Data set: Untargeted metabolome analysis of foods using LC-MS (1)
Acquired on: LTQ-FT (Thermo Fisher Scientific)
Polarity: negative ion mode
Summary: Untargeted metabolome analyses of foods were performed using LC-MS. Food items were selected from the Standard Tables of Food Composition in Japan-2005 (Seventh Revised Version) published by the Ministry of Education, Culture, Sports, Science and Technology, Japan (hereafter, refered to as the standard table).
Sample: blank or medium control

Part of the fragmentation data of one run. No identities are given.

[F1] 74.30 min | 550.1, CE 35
178.0 4
200.0 2
201.8 25
219.9 75
242.0 3
258.9 4
260.9 4
342.2 5
393.5 4
414.0 3
442.0 4
454.3 100
460.3 4
482.4 7
491.9 2
499.2 2
504.1 12
507.6 5
511.9 6
514.1 78
531.9 26
540.8 6

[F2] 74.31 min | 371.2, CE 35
185.1 2
282.6 3
299.0 3
325.3 7
327.1 9
335.2 7
336.1 2
337.4 2
339.4 2
353.3 100

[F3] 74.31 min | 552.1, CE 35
168.7 6
201.9 6
203.8 21
219.9 28
220.8 5
221.9 94
305.9 5
454.2 5
455.3 22
456.3 100
460.3 4
462.1 6
471.4 5
473.3 7
506.2 20
507.7 6
514.3 38
515.5 20
516.3 42
520.3 6
533.3 16
534.4 7

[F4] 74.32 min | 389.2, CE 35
191.1 4
201.1 10
205.0 8
233.1 5
241.0 5
247.1 16
261.4 6
275.2 7
289.1 20
303.3 7
309.5 5
311.1 8
319.4 4
327.1 12
329.2 8
343.0 17
345.3 4
346.5 6
353.3 23
357.4 5
371.1 100
371.8 9

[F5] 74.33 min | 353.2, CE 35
227.1 4
259.3 11
309.2 6
311.4 2
315.9 2
317.0 7
334.7 9
335.3 100
337.3 22

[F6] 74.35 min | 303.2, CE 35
285.2 100

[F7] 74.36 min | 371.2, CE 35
299.2 4
301.1 2
311.2 4
313.3 4
325.4 5
327.2 4
335.2 4
353.3 100
355.3 4
371.0 2

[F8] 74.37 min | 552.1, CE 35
201.9 9
203.9 20
219.9 29
220.8 23
221.9 94
243.9 5
319.1 7
404.0 9
424.5 13
454.3 30
455.5 56
456.4 100
477.1 8
505.8 22
508.9 5
513.3 5
514.3 15
515.1 10
516.2 89
533.7 17
534.6 10
542.5 7

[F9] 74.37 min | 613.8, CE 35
279.0 25
411.1 32
414.3 32
495.9 21
524.0 31
528.8 48
543.4 23
551.4 20
554.8 25
557.2 21
558.0 39
563.2 41
567.3 100
568.0 25
570.3 30
572.7 27
577.9 33
578.5 30
595.3 45
596.2 23
597.0 27
605.3 35

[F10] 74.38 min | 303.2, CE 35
285.2 100
287.2 2

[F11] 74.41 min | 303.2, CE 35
285.2 100
287.2 4

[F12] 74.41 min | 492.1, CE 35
419.1 2
420.4 3
445.4 15
447.4 2
454.3 45
455.3 19
456.3 100
457.3 4
474.2 11
477.1 6
483.8 4

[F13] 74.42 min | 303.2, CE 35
285.2 100
287.2 3

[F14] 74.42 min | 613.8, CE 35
281.5 15
295.3 18
399.3 13
436.3 20
451.4 18
462.0 19
482.7 13
497.2 15
529.3 12
537.3 14
545.2 12
546.1 15
565.5 16
567.2 22
568.0 25
569.1 17
571.2 13
575.0 16
578.3 13
593.8 16
595.4 100
596.1 32

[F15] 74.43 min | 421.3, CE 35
170.6 13
228.9 9
261.4 7
283.2 25
312.3 7
325.3 24
339.3 12
341.4 9
353.0 8
353.8 13
356.0 7
357.4 91
362.9 10
375.1 24
377.5 10
384.0 8
385.1 33
386.1 18
392.0 10
398.5 13
403.2 100
404.1 15

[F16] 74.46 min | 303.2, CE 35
285.3 100
287.2 2

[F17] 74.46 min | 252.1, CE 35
140.8 2
146.3 2
160.8 3
162.9 2
169.3 2
174.0 3
179.1 6
183.2 9
190.4 2
195.3 2
206.0 6
207.2 30
208.2 25
209.1 14
215.9 5
216.8 10
222.2 13
223.2 24
224.1 10
233.2 11
237.2 5
252.2 100

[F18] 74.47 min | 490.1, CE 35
343.3 2
402.5 2
443.4 4
444.3 5
445.9 3
454.2 100
455.3 3
471.2 3
472.4 3

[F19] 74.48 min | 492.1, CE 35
418.3 2
424.2 6
454.4 32
456.2 100
457.2 6
473.6 4
474.2 5
477.2 3

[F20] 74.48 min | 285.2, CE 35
92.9 5
169.3 2
181.3 2
216.8 2
223.0 8
225.2 7
231.2 2
239.3 6
241.3 100
249.2 9
267.1 86
268.3 13
269.2 38
270.1 3
281.0 2

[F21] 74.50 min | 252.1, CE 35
125.0 5
152.9 4
155.2 3
162.8 3
164.9 3
174.2 6
180.2 3
180.9 8
182.8 6
195.3 8
197.1 7
205.1 4
207.2 27
208.1 18
209.1 21
215.1 11
216.9 5
223.1 29
224.2 8
233.1 7
234.0 7
252.2 100

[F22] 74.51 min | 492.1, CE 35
345.0 6
383.3 2
429.4 2
445.3 12
446.3 7
448.4 9
454.3 61
455.2 11
456.2 100
457.3 7
463.9 2
474.4 10
477.2 6

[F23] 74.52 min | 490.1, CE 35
443.1 4
444.2 6
445.3 5
452.2 6
454.2 100
455.2 6
471.3 4
472.1 5

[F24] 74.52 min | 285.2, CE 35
92.9 5
155.1 3
197.2 3
213.2 2
223.2 8
225.0 5
239.1 2
241.2 100
242.6 4
249.1 5
267.2 94
268.2 6
269.1 36

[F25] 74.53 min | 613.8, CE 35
246.0 9
292.9 17
313.2 13
469.8 17
482.5 12
493.2 13
496.6 12
515.4 9
538.1 5
541.2 5
545.8 20
558.8 21
567.9 46
568.9 10
570.5 91
573.3 21
575.0 26
577.0 100
577.9 21
583.4 13
587.1 30
595.1 44

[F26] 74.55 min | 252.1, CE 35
74.9 2
151.1 9
152.8 4
159.1 3
183.0 5
184.0 2
193.2 2
194.0 2
195.1 12
196.1 2
207.2 43
208.1 25
209.2 19
210.2 4
216.7 10
222.2 15
223.1 32
223.9 4
225.1 2
233.3 14
234.7 5
252.1 100

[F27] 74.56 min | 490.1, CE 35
418.4 3
444.2 3
452.0 7
454.2 100
455.3 4
472.3 4
475.2 2

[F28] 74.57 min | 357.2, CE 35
184.9 2
201.1 3
257.1 3
271.2 3
285.2 4
295.1 6
299.2 4
311.2 2
313.0 6
315.5 2
321.2 5
323.2 9
339.3 100
341.1 19
342.0 3

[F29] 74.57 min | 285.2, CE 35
92.9 7
155.2 3
207.2 2
223.1 10
225.2 6
239.2 5
240.2 3
241.3 90
242.3 2
249.2 10
257.2 6
267.1 100
268.1 6
269.2 47
270.2 3

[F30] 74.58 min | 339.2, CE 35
170.1 2
183.0 12
196.9 3
283.3 4
291.3 2
293.0 3
295.3 11
303.0 3
311.1 3
321.3 100
321.9 6
323.2 20

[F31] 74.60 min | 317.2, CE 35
299.2 100
301.3 3

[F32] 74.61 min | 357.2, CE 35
201.1 5
227.3 3
255.3 3
257.2 7
259.2 4
271.2 5
273.1 2
285.3 3
287.3 3
299.2 3
311.2 3
313.1 4
315.3 2
321.2 3
322.2 3
323.3 10
339.2 100
341.3 19

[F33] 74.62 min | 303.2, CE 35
285.2 24
286.2 100
288.3 3

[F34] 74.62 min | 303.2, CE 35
285.2 100
287.1 2

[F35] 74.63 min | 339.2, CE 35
182.9 14
183.8 3
197.2 5
271.2 2
275.4 3
276.9 3
295.2 13
321.3 100
323.2 14

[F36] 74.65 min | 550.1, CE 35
201.9 13
219.8 91
221.2 3
316.1 4
353.1 3
403.3 3
452.1 3
454.3 100
457.3 8
461.5 3
478.5 7
483.1 5
496.1 7
504.1 10
505.3 4
510.1 5
511.9 8
514.2 62
530.3 7
531.6 7
532.3 5
535.3 2

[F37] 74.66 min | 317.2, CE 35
299.3 100
301.2 4

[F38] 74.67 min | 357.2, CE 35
201.2 2
229.2 4
243.4 2
257.2 5
271.1 2
285.3 3
299.3 6
315.3 4
321.3 5
322.1 3
323.3 11
339.3 100
340.5 3
341.3 16
342.2 3

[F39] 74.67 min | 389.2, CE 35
128.8 10
219.1 13
243.4 14
247.1 16
261.2 8
275.3 25
289.3 9
303.4 22
311.3 9
317.5 17
325.2 8
342.7 13
343.4 13
344.7 15
346.9 8
349.0 9
351.1 16
353.1 25
367.0 8
371.3 100
372.3 14
373.3 10

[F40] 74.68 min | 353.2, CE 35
199.1 2
213.4 2
241.1 2
257.2 5
259.3 15
269.4 3
297.3 3
306.9 3
309.2 7
317.1 6
318.0 3
319.4 2
325.4 5
335.3 100
336.3 3
337.2 30

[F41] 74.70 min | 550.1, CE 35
201.9 20
219.9 94
247.8 3
361.2 3
389.4 6
440.4 4
454.3 100
462.6 3
470.1 4
477.3 4
478.1 4
488.4 3
504.3 7
506.2 8
511.8 5
513.6 13
514.4 49
528.5 7
532.0 9
532.7 7
540.4 3
549.9 9

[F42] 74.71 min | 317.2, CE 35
273.2 2
299.3 100
301.2 2

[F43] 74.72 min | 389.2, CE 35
129.0 5
183.0 6
188.9 12
190.9 7
201.2 10
205.1 8
219.1 10
233.0 12
247.2 8
261.1 20
275.2 13
289.3 35
301.2 8
303.4 14
329.3 9
331.2 7
343.1 15
346.3 7
353.3 23
354.0 8
371.2 100
372.9 11

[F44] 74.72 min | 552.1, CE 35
200.8 5
201.9 14
203.9 14
220.0 20
221.8 75
238.2 4
251.3 8
319.1 10
381.3 4
411.1 10
454.0 7
455.4 40
456.2 100
480.2 5
492.4 7
506.1 8
508.1 7
514.2 35
516.1 47
526.2 5
533.5 15
537.4 5

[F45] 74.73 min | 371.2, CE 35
255.4 3
303.1 3
311.3 2
325.3 10
327.1 2
335.3 4
339.4 5
353.2 100
355.2 5

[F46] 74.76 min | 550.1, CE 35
166.9 4
201.8 19
219.9 60
269.2 4
339.2 3
372.2 4
375.3 3
377.8 3
439.5 3
451.1 5
454.3 100
460.2 4
466.2 3
469.3 3
476.3 5
488.4 4
492.4 3
504.2 8
505.4 7
512.2 3
514.3 50
532.1 5

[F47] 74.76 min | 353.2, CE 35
169.9 2
223.3 3
259.3 11
268.6 2
271.2 3
285.4 2
293.2 3
295.3 2
307.2 5
309.1 12
311.2 3
315.2 4
317.0 4
317.9 5
319.3 2
335.3 100
336.3 7
337.2 20

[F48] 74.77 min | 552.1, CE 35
166.8 4
203.9 6
220.0 17
220.8 3
221.8 59
245.8 5
335.5 3
340.1 10
347.3 3
399.3 4
429.6 5
452.2 3
454.4 12
456.3 100
467.2 5
484.3 4
505.6 5
506.3 5
514.2 15
515.6 26
516.3 25
533.9 11

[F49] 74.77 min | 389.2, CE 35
186.0 4
205.1 14
214.8 5
253.6 4
261.2 27
273.2 5
275.1 18
295.5 6
301.3 4
309.4 5
321.1 7
329.3 8
331.1 5
342.8 9
343.4 17
353.3 9
355.4 5
362.4 6
371.3 100
372.2 12
373.5 5
389.4 6

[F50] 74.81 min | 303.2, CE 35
285.2 100
287.2 2

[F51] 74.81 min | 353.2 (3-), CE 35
194.9 3
229.7 2
243.3 3
257.2 5
259.2 21
277.3 3
283.2 2
293.3 2
297.2 6
309.2 15
311.4 3
316.5 6
317.2 8
317.9 2
319.3 2
325.1 3
335.3 100
336.3 3
337.2 22
338.4 3

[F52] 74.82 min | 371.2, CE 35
267.2 2
273.1 3
277.4 2
301.4 2
311.4 3
325.2 7
327.3 8
335.3 8
337.4 4
339.1 4
353.2 100
355.3 5

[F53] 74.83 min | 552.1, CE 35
203.8 6
204.9 3
219.9 21
220.9 5
221.8 45
279.0 5
351.5 3
404.1 4
455.5 23
456.3 100
460.2 3
473.1 5
505.5 9
506.2 6
508.7 12
514.2 25
516.1 46
533.8 15
534.5 3
535.1 7
537.4 4
538.3 4

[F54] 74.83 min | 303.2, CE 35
285.3 33
286.2 100
288.3 3

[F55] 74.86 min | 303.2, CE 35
285.2 100

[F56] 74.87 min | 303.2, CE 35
285.3 30
286.3 100

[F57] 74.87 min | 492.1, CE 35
407.0 2
435.0 3
445.2 7
446.1 12
446.8 2
448.5 3
454.2 44
455.2 10
456.3 100
457.4 5
473.5 3
474.2 5

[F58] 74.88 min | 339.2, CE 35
169.1 2
170.2 2
183.0 18
184.1 3
197.0 7
276.9 3
291.2 2
293.0 3
295.2 10
303.2 4
311.2 3
321.3 100
322.0 5
323.2 18

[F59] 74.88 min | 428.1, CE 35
348.3 3
353.2 2
356.5 8
382.0 3
390.0 10
392.2 100
393.3 4
407.9 4
409.5 10

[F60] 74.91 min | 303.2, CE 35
285.2 100
287.3 3
